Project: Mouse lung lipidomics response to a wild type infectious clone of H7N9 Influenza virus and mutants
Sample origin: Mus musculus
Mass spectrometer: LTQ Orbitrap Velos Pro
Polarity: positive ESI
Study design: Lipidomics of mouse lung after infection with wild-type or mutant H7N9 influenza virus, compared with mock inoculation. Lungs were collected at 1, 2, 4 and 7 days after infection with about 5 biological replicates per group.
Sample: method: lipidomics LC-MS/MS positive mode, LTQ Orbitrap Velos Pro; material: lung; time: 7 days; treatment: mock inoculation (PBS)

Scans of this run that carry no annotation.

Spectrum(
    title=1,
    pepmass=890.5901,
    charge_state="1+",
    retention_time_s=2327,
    x=[367.2548, 410.4348, 457.5312, 468.4333, 498.3900, 585.6224, 586.3661, 606.2833, 651.6438, 683.7251, 705.7133, 706.8223, 770.9911, 771.6552, 772.5740, 802.6140, 803.7363, 804.6881, 827.8840, 830.7142, 831.5670, 842.4749, 845.8723, 854.6863, 859.6815, 872.6208, 873.5743, 890.5962],
    i=[7, 8, 9, 7, 7, 7, 8, 33, 22, 10, 100, 11, 9, 9, 13, 28, 39, 9, 9, 15, 13, 7, 10, 8, 16, 44, 22, 85]
)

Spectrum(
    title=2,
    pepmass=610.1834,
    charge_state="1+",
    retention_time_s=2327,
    x=[147.0658, 149.0450, 167.0555, 184.0726, 221.0843, 225.0425, 239.0949, 266.9991, 268.9778, 281.0513, 283.0291, 285.0099, 299.0620, 326.9667, 339.0391, 344.9763, 355.0701, 359.0288, 400.9846, 415.0363, 418.9949],
    i=[2, 47, 11, 3, 47, 6, 24, 13, 4, 31, 2, 100, 44, 4, 2, 15, 73, 4, 26, 5, 14]
)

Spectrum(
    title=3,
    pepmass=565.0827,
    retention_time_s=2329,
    x=[123.1352, 251.2367, 260.2603, 261.2190, 341.1010, 346.2174, 347.1902, 365.3051, 371.0329, 371.8666, 403.3401, 433.4496, 435.4279, 446.3025, 462.5350, 467.2645, 477.1539, 502.2966, 505.4956, 506.7594, 507.4269, 509.3347, 519.4744, 521.2415, 523.1906, 546.5167, 547.4752, 548.4700],
    i=[4, 4, 7, 5, 6, 26, 40, 6, 100, 5, 4, 4, 5, 6, 5, 4, 7, 4, 8, 7, 4, 23, 11, 4, 6, 6, 42, 6]
)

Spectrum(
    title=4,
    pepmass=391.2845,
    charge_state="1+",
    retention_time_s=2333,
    x=[113.0935, 148.9811, 166.9985, 233.1554, 261.0439, 279.1587, 279.8979, 346.3073, 373.3700],
    i=[41, 100, 20, 2, 27, 95, 2, 3, 9]
)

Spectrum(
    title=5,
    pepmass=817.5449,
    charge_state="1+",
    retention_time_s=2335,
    x=[120.9665, 124.9988, 148.0704, 163.1124, 176.9924, 184.0732, 185.0775, 195.0027, 202.8917, 219.1740, 254.2960, 313.2741, 397.4844, 415.2210, 425.2623, 433.2328, 472.0901, 486.9021, 487.2216, 505.2305, 552.0648, 597.0732, 609.2775, 751.8730],
    i=[5, 7, 4, 6, 11, 100, 11, 22, 3, 17, 4, 25, 4, 7, 5, 20, 5, 4, 11, 17, 3, 5, 5, 4]
)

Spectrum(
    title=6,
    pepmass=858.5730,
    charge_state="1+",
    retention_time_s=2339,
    x=[96.0945, 114.0079, 120.9660, 184.0733, 207.9979, 210.9347, 376.7602, 383.0392, 469.0045, 482.7982, 487.2202, 537.7758, 651.5329, 673.5141, 771.4882, 805.4445],
    i=[3, 3, 17, 11, 100, 3, 3, 3, 4, 3, 7, 3, 18, 36, 64, 3]
)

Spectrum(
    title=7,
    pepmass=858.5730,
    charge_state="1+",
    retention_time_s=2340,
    x=[207.9994, 402.2790, 651.6488, 671.6609, 672.6797, 673.5840, 674.4254, 760.6876, 770.9542, 771.5695, 772.6909, 801.4424, 822.6703, 840.4767],
    i=[8, 2, 14, 4, 7, 100, 3, 5, 4, 90, 2, 2, 3, 5]
)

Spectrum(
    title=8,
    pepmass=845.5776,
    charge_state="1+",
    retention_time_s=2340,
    x=[131.1028, 179.1047, 184.0734, 217.1589, 219.1743, 222.0146, 260.1643, 289.3581, 297.2668, 314.7898, 346.1748, 353.9356, 389.3139, 420.3661, 457.2349, 641.6470, 662.4934, 768.2037, 834.3721],
    i=[3, 4, 24, 21, 100, 4, 10, 4, 3, 3, 18, 3, 4, 3, 4, 3, 4, 4, 3]
)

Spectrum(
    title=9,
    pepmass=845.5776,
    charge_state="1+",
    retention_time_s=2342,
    x=[203.2144, 217.1194, 219.1447, 346.2249, 457.3076, 506.3176, 508.4348, 564.3564, 576.4485, 632.2882, 660.6835, 688.4089, 744.5736, 782.4965, 827.6267],
    i=[3, 12, 32, 18, 2, 2, 3, 100, 5, 60, 14, 8, 2, 5, 6]
)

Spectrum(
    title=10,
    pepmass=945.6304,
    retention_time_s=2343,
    x=[219.1457, 362.2130, 468.1974, 496.4189, 508.3027, 509.5277, 524.3241, 552.3600, 592.3571, 647.4561, 660.9014, 714.5679, 715.4722, 741.3754, 743.1359, 770.4763, 787.5403, 793.0646, 805.7206, 858.8097, 863.5055, 871.5333, 882.6072, 885.6843, 886.8132, 900.5773, 927.8801, 945.6174],
    i=[16, 29, 8, 9, 9, 7, 25, 49, 46, 12, 10, 13, 8, 8, 8, 100, 7, 8, 7, 13, 21, 8, 9, 25, 9, 9, 53, 39]
)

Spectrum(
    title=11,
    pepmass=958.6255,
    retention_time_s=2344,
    x=[501.5929, 577.4647, 605.4676, 623.5541, 646.3047, 662.6510, 683.5192, 720.2274, 721.7065, 740.2235, 741.2744, 796.4639, 800.6270, 815.9702, 830.6348, 838.7026, 841.9281, 856.6539, 869.7083, 871.7250, 873.4762, 897.2316, 898.6649, 899.8994, 900.9562, 912.3917, 922.5604, 940.7271],
    i=[20, 21, 19, 25, 23, 23, 21, 31, 21, 31, 26, 26, 37, 29, 36, 28, 48, 48, 19, 24, 35, 22, 27, 92, 37, 31, 23, 100]
)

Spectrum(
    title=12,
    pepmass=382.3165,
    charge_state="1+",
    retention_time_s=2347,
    x=[103.0283, 175.0264, 278.2269, 308.1610, 316.2191, 320.0668, 322.1145, 324.0555, 337.1075, 337.8340, 340.1988, 347.3416, 364.3281, 365.2996],
    i=[100, 74, 2, 2, 2, 3, 6, 2, 24, 3, 4, 3, 26, 12]
)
